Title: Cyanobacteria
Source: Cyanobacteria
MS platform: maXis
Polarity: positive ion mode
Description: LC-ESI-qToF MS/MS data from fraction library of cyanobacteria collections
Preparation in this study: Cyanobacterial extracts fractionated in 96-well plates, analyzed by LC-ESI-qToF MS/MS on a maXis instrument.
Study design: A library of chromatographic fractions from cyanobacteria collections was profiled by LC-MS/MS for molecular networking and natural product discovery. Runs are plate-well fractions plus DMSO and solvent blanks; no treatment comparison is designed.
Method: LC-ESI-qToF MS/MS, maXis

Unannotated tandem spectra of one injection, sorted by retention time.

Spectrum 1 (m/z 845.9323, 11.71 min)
Mass:
279.0849 843.6450 842.6417 786.5745 843.6917 362.9286 733.4782 226.9526 561.3505 843.5079 205.0853 731.5228 145.9867 161.0918 673.4686 326.8788 135.1203 447.2174 697.6414 265.9669 844.0690 200.9623 231.1622 429.4074 300.9846 645.4003 779.5229 158.9648
norm. int.:
100 70 62 61 58 52 50 48 47 43 42 42 40 39 39 37 36 34 32 32 32 30 30 30 30 29 29 29

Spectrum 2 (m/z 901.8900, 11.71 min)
Mass:
226.9497 362.9307 702.8661 883.5434 634.8661 770.8466 498.8993 495.5661 592.2558 885.5232 799.6800 311.2921 884.5380 227.9604 851.4971 494.5638 197.9646 382.4105 418.9284 158.9650 281.0912 121.0613 289.9067 460.2068 523.5968 651.5671 884.6086 327.2279
norm. int.:
100 24 23 17 15 13 13 12 11 11 10 9 9 9 9 9 8 8 8 8 8 8 8 8 8 8 8 8

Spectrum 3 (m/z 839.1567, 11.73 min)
Mass:
226.9505 566.8881 702.8658 430.9109 158.9649 498.8990 634.8734 362.9264 567.8953 265.9596 772.4884 593.8139 173.0780 469.9217 771.4801 294.9328 494.5591 703.8625 295.0897 385.4541 834.6666 389.8420 585.4537 228.9619 455.3065 652.4917 704.8585 296.3044
norm. int.:
100 52 39 32 29 26 23 19 17 11 10 9 9 8 8 7 7 7 6 6 6 6 6 6 6 6 6 6

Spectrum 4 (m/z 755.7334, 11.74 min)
Mass:
711.3804 712.3844 713.3833 710.3834 714.3849 695.3520 696.3498 226.9519 656.3256 752.4039 430.9131 710.4489
norm. int.:
100 48 16 15 5 5 3 3 2 2 2 2

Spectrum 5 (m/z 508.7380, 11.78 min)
Mass:
256.2627 284.2947 438.2375 257.2702 505.2908 258.2717 265.9617 298.3069 226.9493 285.3042 441.2989 466.4992 506.5633 506.5241 497.8145 268.3015 306.8877 312.3257 469.3228 223.1430 466.7525 175.0344 271.3191 345.8949 270.9804 393.7137 503.2770 155.1394
norm. int.:
100 34 13 13 12 11 11 10 10 10 10 9 9 8 8 8 8 8 8 7 7 7 7 7 7 6 6 6

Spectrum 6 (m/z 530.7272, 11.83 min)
Mass:
226.9502 158.9631 227.9548 415.6894 528.5505 362.9235 430.9145 334.2198 184.9354 453.4707 513.3542 384.8769 487.3884 528.1344 216.9185 289.0946 469.7935 516.3749 528.3173 382.3631 221.0421 396.9231 256.9587 260.1166 516.5331 527.8189
norm. int.:
100 37 24 23 23 21 21 20 20 18 18 17 16 15 15 15 15 15 15 14 14 14 14 14 13 13

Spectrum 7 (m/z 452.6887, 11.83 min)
Mass:
277.1422 228.2667 383.0560 185.0328 146.9117 158.9625 254.2768 384.0341 386.1701 141.1258 239.0956 396.3961 293.1723 226.9524 411.0369
norm. int.:
100 73 61 60 59 59 59 59 59 56 55 52 51 49 49

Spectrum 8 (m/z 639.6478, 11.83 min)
Mass:
226.9512 569.3162 130.1582 136.1093 401.9300 371.1646 637.4095 585.8749 171.0613 131.9977 175.9521 362.9269 155.0679 449.1968 284.2767 357.1210 233.0725 379.9312 636.6703 229.1521 432.9368 637.3471 215.0936 553.3056 568.9486 591.3107 259.0843 513.2641
norm. int.:
100 60 48 39 37 33 32 29 29 28 28 28 27 25 25 25 24 24 24 23 23 23 23 23 23 22 22 22

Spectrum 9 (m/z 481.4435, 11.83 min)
Mass:
441.2977 210.1148 439.4657 276.9435 417.1837 442.2989 408.4550 441.3616 479.3167 256.2670 265.9774 331.1791 478.7812 200.1013 346.1843 273.9449 135.0743 253.1073 226.9524 249.0744 276.1725 404.3952 122.0993 278.1004 388.1239 375.1176 415.2230 479.5418
norm. int.:
100 60 58 50 49 49 48 48 46 45 45 43 43 41 39 39 38 38 37 37 37 37 36 36 35 32 32 32

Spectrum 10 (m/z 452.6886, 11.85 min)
Mass:
218.9162 384.2164 199.1287 242.2862 372.9744 435.3544 122.1060 387.7284 172.1145 410.3638 171.0120 228.2315 270.3146 382.2973 403.3079 450.2364 450.3451 189.0169 450.2877 231.0917 362.7615 371.1801 385.1701 445.2080 253.0062 327.1460 352.1674 240.2634
norm. int.:
100 98 91 80 76 74 73 68 67 67 65 65 65 65 65 65 65 64 64 61 61 61 61 61 59 59 59 58

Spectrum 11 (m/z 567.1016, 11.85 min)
Mass:
226.9498 362.9253 158.9601 530.5233 430.9174 294.9398 522.5628 284.2951 520.5665 565.3403 363.9258 129.9913 564.6309 477.2981 481.2580 255.2903 187.0741 184.8923 335.3524 125.1059 227.9612 501.3341 293.9909 221.9770 292.9580 229.1101 521.5795 392.1292
norm. int.:
100 80 58 47 40 38 24 18 18 18 17 14 14 14 14 13 13 12 12 12 12 11 11 11 11 11 11 10

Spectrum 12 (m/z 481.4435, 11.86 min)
Mass:
441.2935 438.4705 479.2388 254.1660 256.2832 335.1520 273.1388 297.8383 129.9913 170.1024 208.9456 394.1177 443.3106 479.2738 153.0920 442.2893 379.1330 423.2169 228.2334 479.5440 173.1210 478.5255
norm. int.:
100 52 45 40 34 33 30 29 29 29 29 29 28 27 25 25 23 23 22 22 21 20

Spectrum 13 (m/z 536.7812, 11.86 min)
Mass:
492.5544 265.9608 226.9479 458.9411 534.5900 494.5223 533.5510 378.3855 284.2911 318.7937 534.8333 129.9871 499.5045 520.5865 142.0541 183.0677 225.1098 508.5420 287.1056 492.2420 158.9627 463.2696 534.3311 316.7957 184.0355 226.9736 471.2593 270.3114
norm. int.:
100 93 66 57 56 54 50 48 45 43 41 39 39 39 38 38 38 38 36 36 35 35 35 34 34 33 32 31

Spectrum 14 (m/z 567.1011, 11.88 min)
Mass:
226.9520 362.9264 430.9107 294.9392 158.9632 522.5626 530.5245 431.9231 265.9622 565.3422 227.9569 523.5588 565.4999 523.5718 363.9309 507.3364 563.5143 296.9501 565.3719 90.9763 364.0746 564.8496 534.3504 564.6113 432.9230 486.4281 498.8940 256.2645
norm. int.:
100 87 65 37 27 22 15 13 13 11 8 8 8 7 7 7 7 6 6 6 6 6 6 6 6 6 6 5

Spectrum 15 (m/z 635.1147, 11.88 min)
Mass:
226.9517 430.9135 362.9297 158.9641 498.9033 569.3110 294.9332 633.5299 633.4579 272.1930 431.9131 396.1436 298.9250 632.1462 142.9665 400.2573 173.0775 479.2485 121.0115 160.9677 409.1561 247.2038 309.2863 469.2040 310.3476 428.9393 452.2312 456.3622
norm. int.:
100 90 73 57 29 22 18 14 13 12 12 12 11 11 11 11 10 10 10 10 10 10 9 9 9 9 9 9

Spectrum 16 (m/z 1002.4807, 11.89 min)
Mass:
494.5653 495.5668 226.9511 158.9642 203.1760 702.8545 634.8908 226.7672 362.9520 1000.7434 514.8806 466.5139 937.8327 294.9577 770.8445 327.3481 496.5741 254.2901 435.1683 492.5916 966.2037 457.8342 711.4615 314.1733 376.9399 383.1777 430.9117 494.5190
norm. int.:
100 47 29 12 10 10 9 9 8 8 8 8 8 7 7 7 7 7 7 7 7 6 6 6 6 6 6 6

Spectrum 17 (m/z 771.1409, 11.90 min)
Mass:
226.9514 430.9125 498.8962 566.8896 158.9637 362.9241 634.8740 702.8717 294.9342 265.9583 768.2328 769.5488 769.4564 500.9093 567.8962 297.0972 704.4997 432.9167 221.0412 438.2241 703.4986 469.9263 159.9725 227.9502 767.1907 499.9067 570.9874 252.8671
norm. int.:
100 39 24 23 19 14 14 10 10 8 8 7 7 7 7 7 7 6 6 6 6 6 6 6 6 5 5 5

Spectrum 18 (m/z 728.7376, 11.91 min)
Mass:
725.5844 726.5980 158.9643 226.9489 392.8864 252.8769 320.8649 726.4720 641.3602 430.9110 686.4254 685.4300 237.9957 233.1914 655.3740 697.8906 362.9236 256.9687 270.9776 482.2803 227.9581 358.1601 388.2538 163.1242 646.3277 693.8592 476.2512 617.8978
norm. int.:
100 91 59 57 39 38 38 36 34 31 29 28 26 25 25 25 24 24 24 23 22 22 22 22 22 22 21 21

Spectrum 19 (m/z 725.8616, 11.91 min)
Mass:
685.4311 722.5080 592.8123 226.9493 593.8386 322.8771 165.0129 421.2300 200.9525 253.0696 643.4070 177.1176 315.9601 362.9270 414.2307 522.8757 155.9689 265.9940 349.1828 519.0197 683.5775 255.0774 394.8649 422.8856 437.8743 554.9071 687.5627 175.1325
norm. int.:
100 54 46 46 34 31 31 29 29 28 28 28 28 28 28 28 27 26 26 26 26 25 25 25 25 25 25 24

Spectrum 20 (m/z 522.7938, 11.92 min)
Mass:
270.3148 520.5778 226.9502 521.2557 320.8664 464.5164 522.7978 317.9137 385.8866 519.5627
norm. int.:
100 68 36 35 32 28 25 23 21 20

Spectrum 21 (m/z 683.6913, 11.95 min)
Mass:
226.9520 173.0765 221.0803 681.5687 341.0162 359.0294 681.3868 494.4916 558.8512 213.0703 283.2613 430.9172 653.6275 613.3327 528.7889 251.9627 425.1307 186.0901 225.2202 294.9469 529.3107 639.3900 341.3661 354.3028 619.4268 158.9653 296.1100 597.3314
norm. int.:
100 79 59 53 48 48 40 37 37 36 35 35 35 34 34 32 32 32 32 32 32 32 31 31 31 30 30 30

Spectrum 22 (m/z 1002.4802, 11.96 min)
Mass:
494.5650 495.5688 226.9499 430.9098 362.9268 496.5709 800.8754 321.8587 336.9320 498.9066 294.9374 295.1828 838.8464 386.8707 474.3161 287.9052 554.4615 322.9592 499.9092 371.1588 652.9714 337.1147 740.5997 908.8146 299.0105 363.9334 397.8755 437.1955
norm. int.:
100 43 32 20 16 14 12 11 11 11 11 11 10 10 9 9 8 8 8 8 8 8 8 8 8 8 8 8

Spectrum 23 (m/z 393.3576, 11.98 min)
Mass:
158.9632 209.0433 319.6953 279.1569 309.0967 90.9780 391.2087 226.9525 214.2074 391.3335 172.1678 267.1601 379.3072 159.9652 325.9017 349.1788 74.0713 167.0305 262.1780 346.7957 228.2284 319.1441 327.1566 352.2905 284.2936
norm. int.:
100 29 27 25 25 24 23 22 21 20 20 20 20 19 19 19 18 17 17 17 17 17 17 17 16

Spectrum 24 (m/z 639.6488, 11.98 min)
Mass:
265.9606 431.9191 637.4011 226.9519 569.3204 445.3044 136.1078 637.5386 310.9116 243.1124 362.9247 467.2009 596.2958 133.0790 364.9438 193.0764 558.2722 150.1322 162.0508 181.1584 555.2442 130.1615 523.6172 165.0179 434.3583 122.0917 225.1694 243.9372
norm. int.:
100 76 71 69 68 66 65 62 57 54 53 52 52 49 49 48 48 46 46 45 45 44 44 43 43 42 42 42

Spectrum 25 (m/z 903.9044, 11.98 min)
Mass:
226.9516 430.9132 770.8474 362.9277 265.9608 702.8646 216.9216 498.9077 294.9405 703.8657 396.4195 566.8812 838.8262 847.6597 158.9640 508.5436 625.2496 361.8561 379.9314 634.8779 659.5574 636.0633 252.8714 622.9380 858.5631 159.9652 201.8080 279.1170
norm. int.:
100 34 32 30 29 20 19 16 15 15 15 14 13 12 12 12 11 11 11 11 11 10 10 10 10 9 9 9

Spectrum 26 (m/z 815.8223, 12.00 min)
Mass:
226.9505 150.1270 294.9380 362.9314 678.8958 430.9164 702.8549 495.5974 812.1138 436.2758 529.0214 811.7850 266.8638 494.5749 158.9604 227.9591 262.0710 749.5181 784.5150 265.9691 359.2032 269.9674 583.8916 589.4541 696.5964 588.5028 290.8763 649.9280
norm. int.:
100 62 52 50 46 41 39 33 33 32 32 32 31 30 30 30 30 30 30 29 29 28 28 28 28 28 27 27

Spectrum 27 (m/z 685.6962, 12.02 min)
Mass:
683.4327 226.9502 683.5830 158.9612 614.3371 379.9298 595.6619 265.9557 520.4689 381.2264 311.3210 396.8821 147.0631 414.9256 569.4973 619.4242 682.6110 311.9392 341.0118 362.9232 682.5546 284.9102 651.9318 175.1184 216.9236 311.2823 333.9495 431.0782
norm. int.:
100 25 14 11 11 7 7 7 7 7 6 6 6 6 6 6 6 6 6 6 6 6 6 5 5 5 5 5

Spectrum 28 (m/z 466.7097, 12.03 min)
Mass:
463.7755 464.3138 265.9623 226.9508 427.2898 463.3489 464.2707 464.7849 232.1310 294.9388 165.0070 329.1306 333.9422 227.1315 298.9714 430.9213 129.9851 401.2507 89.0557 463.2823 173.0810 307.3138 158.9620 464.5122 210.9918 451.4713 348.1704 401.9363
norm. int.:
100 52 44 43 38 37 35 35 31 31 30 30 29 28 27 27 26 26 25 25 25 24 24 24 23 22 22 22

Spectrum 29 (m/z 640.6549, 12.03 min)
Mass:
158.9620 136.1138 362.9244 569.3161 226.9523 265.9602 637.3849 570.3140 637.5435 535.5944 129.9903 304.9776 570.2289 497.3075 294.9491 296.3314 220.2155 271.1549 363.9319 498.9510 218.0681 375.2011 625.8641 163.0015 200.9445 475.1986 137.1120 171.0607
norm. int.:
100 86 81 77 75 67 64 61 61 58 52 50 50 48 46 46 44 44 44 43 42 42 42 41 41 41 40 40

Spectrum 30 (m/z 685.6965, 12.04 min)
Mass:
683.4319 682.5625 498.8886 665.4595 496.2763 683.5373 497.2572 617.4247 136.1165 226.9484 664.4511 683.3554 362.9303 268.9736 401.9310 90.9761 177.1386 286.0162 150.1242 392.7699 430.9109 678.1450 282.3163 313.1633 507.1270 681.8263 619.5364 429.0766
norm. int.:
100 11 10 10 8 8 7 7 7 7 7 6 6 6 5 5 5 5 5 5 5 5 5 5 5 5 5 5

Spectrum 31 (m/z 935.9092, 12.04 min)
Mass:
503.2422 693.2886 607.2542 504.2477 608.2527 226.9510 831.5402 694.2902 933.5661 430.9104 634.8719 505.2520 605.2740 158.9639 606.2789 521.2474 311.2963 265.9594 546.2612 547.2296 374.1544 294.9330 362.9283 498.8886 271.0778 506.2495 903.5458 692.3101
norm. int.:
100 76 46 36 23 23 20 19 19 17 16 14 13 13 12 10 10 9 9 9 7 7 7 7 7 7 7 6

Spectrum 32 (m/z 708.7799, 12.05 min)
Mass:
495.2646 663.4546 551.3257 664.4534 496.2697 439.2035 552.3286 226.9536 440.2069 607.3858 608.3878 362.9265 497.2710 129.9953 270.9719 553.3328 472.9584 705.7895 265.9604 401.9325 609.4358 383.1304 440.9441 495.4102 665.4590 705.9476 503.0440 494.4053
norm. int.:
100 82 53 33 30 27 14 14 12 10 7 7 7 6 6 6 5 5 5 5 5 5 4 4 4 4 4 4

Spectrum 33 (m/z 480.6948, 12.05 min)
Mass:
441.2952 478.2874 442.2953 228.2254 343.1389 397.1555 149.0205 411.7375 313.0933 304.9810 141.1323 256.9418 257.2704 453.2614 229.2413 241.1514 415.0835 203.1804 255.2890 284.2857 425.2642 478.7838 172.1372 111.1152 256.2667 451.2344 478.5334 452.7616
norm. int.:
100 40 28 21 21 19 18 17 17 15 15 15 15 14 14 14 14 14 14 14 14 14 13 13 13 13 13 12

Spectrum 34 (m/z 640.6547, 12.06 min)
Mass:
226.9508 283.2665 569.3104 158.9626 637.5418 638.6945 638.2253 497.2821 617.9243 637.3157 129.9861 364.9354 582.5347 637.2153 300.9702 572.2784 136.1105 507.1270 592.3105 637.4106 163.1208 314.0055 504.2363 191.0816 637.0696 122.0922 227.9869 372.1736
norm. int.:
100 95 95 93 92 86 79 77 71 67 64 64 64 64 63 63 62 60 60 60 59 59 59 58 58 56 52 52

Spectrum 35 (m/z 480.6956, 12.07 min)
Mass:
256.2600 441.2990 478.2892 478.7755 282.1862 373.2189 257.2674 284.2940 433.1136 442.2923 311.2216 227.0177 173.1073 258.2644 228.2408 181.1845 331.1772 477.2963 345.0217 285.2934 443.3022 478.5308
norm. int.:
100 68 25 22 21 21 20 18 18 18 18 17 17 17 17 16 15 15 15 15 14 12

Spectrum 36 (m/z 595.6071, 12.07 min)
Mass:
525.2808 226.9504 555.4482 553.4506 554.4561 509.2818 492.5525 525.3243 362.9295 595.6088 537.9136 479.2023 442.3307 523.4059 120.9889 457.1719 347.1651 464.5193 554.8063 158.9639 393.2081 511.1726 323.1225 466.4684 538.6201 239.0949 294.9355 510.2981
norm. int.:
100 91 76 66 51 42 41 41 39 36 35 34 33 33 33 32 31 31 31 30 30 30 29 29 29 28 28 28

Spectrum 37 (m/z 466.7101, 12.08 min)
Mass:
464.2776 265.9597 463.2764 129.9894 464.3094 463.7868 464.5261 464.7781 226.9538 111.0440 292.9262 243.2885 214.2445 99.0783 158.9646 244.2516 244.9238 427.2859 265.9020 270.3201 185.8967 240.2686 465.1371 149.0171 231.0954 120.8664 266.9673
norm. int.:
100 61 54 51 48 46 41 36 36 34 32 30 27 26 26 25 25 25 25 25 24 24 23 23 22 22 22

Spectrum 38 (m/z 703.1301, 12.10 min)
Mass:
495.3873 663.6149 227.0057 551.4628 431.0190 159.0022 607.5385 439.3090 701.5728 363.0134 499.0182 229.0114 567.0274 432.0310 639.5703 663.6964 479.3799 552.4594 267.1104 669.6487 636.0372 275.1815 509.0723 302.0597 699.5585 231.1214 295.1099 637.0092
norm. int.:
100 80 63 56 55 33 30 24 20 15 11 9 9 8 7 7 7 6 6 5 5 5 5 5 5 5 5 5

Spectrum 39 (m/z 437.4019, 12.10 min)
Mass:
395.0067 414.8362 377.1802 435.3341 435.2469 243.1552 298.2464 315.1836 299.0443 165.0472 349.2737 398.3719 434.3981 252.9370 332.3635 305.0729 435.4084
norm. int.:
100 91 88 81 79 77 77 75 74 67 67 67 67 65 65 61 58

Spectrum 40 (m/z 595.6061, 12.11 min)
Mass:
555.5886 227.0078 553.5804 554.5895 159.0007 525.4160 295.0114 492.6705 211.1272 231.1788 431.0126 481.4650 130.0179 509.4181 556.5958 562.5102 347.2533 363.0141 293.1678 392.0041 471.3744 593.6717 131.0251 320.9404 325.1360 511.5404 592.5231 305.2676
norm. int.:
100 96 79 72 69 66 64 46 36 36 35 34 34 34 34 33 32 32 31 31 31 31 30 30 30 30 30 27

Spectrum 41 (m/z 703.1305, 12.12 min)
Mass:
663.7735 495.5065 431.1224 551.5944 439.4172 227.0600 607.6868 363.1017 383.3295 159.0413 499.1506 567.1664 685.7737 432.1352 686.7781 295.1595 496.5136 700.3328 438.4315 639.7413 433.1285 496.1971 315.1226 459.1842 199.2446 229.0732 592.7111 569.1813
norm. int.:
100 99 56 56 45 44 25 22 20 19 17 15 8 8 6 6 6 6 5 5 5 5 4 4 4 4 4 4

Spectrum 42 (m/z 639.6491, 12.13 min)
Mass:
569.5911 227.0598 266.0946 159.0385 470.1523 499.1605 556.4842 503.7763 235.2262 228.0651 637.6583 433.1257 160.0451 171.1389 545.2540 334.1341 509.1649 591.6068 636.7123 481.3988 584.5357 375.3802 421.0384 553.5582 130.0479 365.1127 520.8181 636.7640
norm. int.:
100 83 76 40 38 33 32 31 30 29 28 26 26 26 26 25 25 25 25 25 25 24 24 24 23 22 22 22

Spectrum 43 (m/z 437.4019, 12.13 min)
Mass:
435.4983 321.0277 252.9972 375.4419 94.1204 195.2278 372.3438 354.3017 393.3878 322.0214 369.3962 260.1976 369.2738 184.9702 275.1165 244.0595 285.2844 373.3353 301.1101 435.4321
norm. int.:
100 77 70 65 63 63 62 61 56 55 55 54 54 52 52 51 51 51 49 41

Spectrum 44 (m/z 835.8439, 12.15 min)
Mass:
173.1613 227.0603 703.2061 363.0977 431.1243 176.2269 499.1455 174.1677 567.1664 228.0591 771.2272 832.9891 635.1768 172.2055 174.2120 485.5519 633.7876 266.0890 135.0703 555.7565 175.2091 771.8606 171.1805 176.1958 522.8569 728.8604 172.9978 273.1128
norm. int.:
100 34 15 13 11 10 10 10 8 8 7 6 6 5 5 5 5 4 4 4 4 4 4 4 4 4 4 4

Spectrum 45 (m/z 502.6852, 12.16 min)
Mass:
227.0595 437.4490 459.4300 266.0945 459.1698 500.7606 271.2829 500.5044 233.0920 369.3566 499.5231 438.4453 229.0664 261.2595 290.8369 488.7881 389.0388 386.3831 417.4940 201.2182 499.6997 215.1882 228.0643 321.0139 319.2902 434.4175 91.0198 299.1092
norm. int.:
100 64 63 38 33 32 31 29 28 28 28 27 27 25 25 25 24 24 24 23 23 23 22 22 21 21 21 21

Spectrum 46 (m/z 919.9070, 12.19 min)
Mass:
257.2234 832.9545 833.9528 227.0594 902.9887 591.5433 901.9776 918.0228 441.5087 834.9551 258.2274 903.9814 815.9391 257.2632 295.0809 493.4578 875.9958 363.0997 559.5004 677.6259 885.9782 771.9376 503.4869 876.9980 531.4850 547.5090 353.4279 477.4926
norm. int.:
100 88 56 54 49 48 34 31 27 26 24 22 22 21 19 19 18 17 17 17 17 16 16 16 16 16 15 15

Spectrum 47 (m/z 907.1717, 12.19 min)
Mass:
227.0611 363.1010 903.9994 703.2029 904.9996 771.2309 575.5413 431.1219 499.1456 635.1858 159.0394 494.8051 887.9811 547.5397 839.2419 243.2570 89.0049 228.0611 292.0294 231.0981 325.2391 295.0771 591.5463 839.3018 839.7516 245.2509 606.2022 239.2227
norm. int.:
100 50 44 38 37 24 21 20 17 17 15 14 14 13 13 11 11 11 11 10 10 10 10 10 10 10 10 9

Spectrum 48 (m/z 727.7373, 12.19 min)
Mass:
685.7651 686.7706 687.7738 725.9373 227.0628 688.7735
norm. int.:
100 46 9 5 3 2

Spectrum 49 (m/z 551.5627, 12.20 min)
Mass:
508.7913 481.4933 509.7869 287.2802 519.5689 215.1892 463.3673 227.0680 482.5242 199.1879 508.4893 171.1460 279.2841 496.5809 345.4103 463.5344 496.7938 266.0954 276.2224 285.2025 363.0870 492.7915 532.5872 548.8830 431.1234 479.4120 159.0414 534.8173
norm. int.:
100 49 38 34 28 28 24 23 23 22 21 21 21 21 20 20 20 19 19 19 19 19 19 19 18 18 17 17

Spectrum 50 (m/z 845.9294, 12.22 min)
Mass:
227.0624 279.2172 297.2387 261.2007 843.9128 233.1938 733.8463 363.1033 266.0909 673.7917 800.1218 713.2571 159.0382 786.9623 163.1769 241.0920 341.2982 509.5807 839.2479 175.1162 189.1732 476.5271 683.3475 187.1828 205.1815 280.2287 370.0645 302.1183
norm. int.:
100 100 63 56 55 42 41 40 40 40 38 34 33 33 32 31 31 30 29 27 27 26 26 25 25 25 25 24

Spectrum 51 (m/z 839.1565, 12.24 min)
Mass:
227.0607 703.1985 567.1616 363.0976 431.1181 159.0402 635.1784 229.0671 201.0488 279.2184 499.1388 470.1492 432.1274 266.0911 771.2175 568.1698 771.8521 174.2114 569.1718 173.1600 302.1322 273.2731 522.8440 503.1716 322.0810 481.7378 471.1462 228.0598
norm. int.:
100 41 38 30 26 16 15 14 12 12 12 11 11 10 9 9 9 8 8 8 8 8 8 8 7 7 7 7
